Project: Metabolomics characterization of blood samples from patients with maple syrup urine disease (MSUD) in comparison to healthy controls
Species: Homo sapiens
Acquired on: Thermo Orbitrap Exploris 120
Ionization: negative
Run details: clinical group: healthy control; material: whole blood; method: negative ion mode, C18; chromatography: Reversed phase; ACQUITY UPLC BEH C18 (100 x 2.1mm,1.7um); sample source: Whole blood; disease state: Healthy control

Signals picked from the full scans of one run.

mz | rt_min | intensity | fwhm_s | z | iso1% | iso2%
380.8230 | 3.68 | 7.3e4 | 3 | - | - | -
538.2879 | 3.68 | 6.4e4 | 3 | 2 | 78 | -
182.9969 | 3.68 | 5.6e4 | 3 | - | - | -
112.9373 | 3.68 | 5.3e4 | 2 | - | - | -
378.2415 | 3.68 | 3.1e5 | 4 | 1 | 17 | -
173.0279 | 3.68 | 2.7e5 | 6 | - | - | -
200.9452 | 3.68 | 1.4e5 | 4 | - | - | -
151.0199 | 3.68 | 1.4e5 | 8 | - | - | -
603.3006 | 3.68 | 9.5e4 | 3 | 1 | 46 | -
492.2197 | 3.68 | 8.9e4 | 3 | 2 | 45 | -
181.9377 | 3.68 | 8.5e4 | 4 | - | - | -
196.8854 | 3.68 | 8.5e4 | 3 | - | - | -
98.9559 | 3.68 | 6.4e4 | 2 | - | - | -
152.0192 | 3.68 | 6.1e4 | 6 | - | - | -
554.2278 | 3.68 | 5.6e4 | 3 | - | - | -
172.0315 | 3.68 | 5.5e4 | 4 | - | - | -
456.2389 | 3.68 | 5.3e4 | 3 | - | - | -
246.0623 | 3.68 | 5.3e4 | 7 | - | - | -
188.0399 | 3.68 | 3.1e5 | 6 | 1 | 21 | -
589.2851 | 3.68 | 2.5e5 | 4 | 1 | 52 | -
216.9094 | 3.68 | 2.5e5 | 2 | - | - | -
194.9275 | 3.68 | 1.6e5 | 2 | - | - | -
514.6732 | 3.68 | 1.1e5 | 3 | 2 | 40 | -
165.0194 | 3.68 | 7.6e4 | 8 | - | - | -
147.0299 | 3.68 | 7.1e4 | 6 | - | - | -
515.6813 | 3.68 | 6.9e4 | 4 | - | - | -
336.8589 | 3.68 | 5.7e4 | 2 | - | - | -
470.2547 | 3.68 | 5.4e4 | 4 | - | - | -
514.2444 | 3.69 | 6.7e4 | 3 | - | - | -
218.0141 | 3.69 | 4.0e5 | 5 | - | - | -
380.2572 | 3.69 | 1.5e5 | 5 | - | - | -
232.0297 | 3.69 | 1.1e5 | 5 | - | - | -
219.0104 | 3.70 | 4.3e5 | 5 | - | - | -
189.0363 | 3.70 | 3.2e5 | 6 | - | - | -
217.0177 | 3.70 | 1.4e5 | 5 | - | - | -
262.0210 | 3.70 | 1.3e5 | 4 | - | - | -
233.0261 | 3.70 | 1.2e5 | 5 | - | - | -
187.0436 | 3.70 | 1.0e5 | 5 | - | - | -
263.0174 | 3.70 | 1.0e5 | 5 | - | - | -
282.9482 | 3.70 | 9.5e4 | 4 | - | - | -
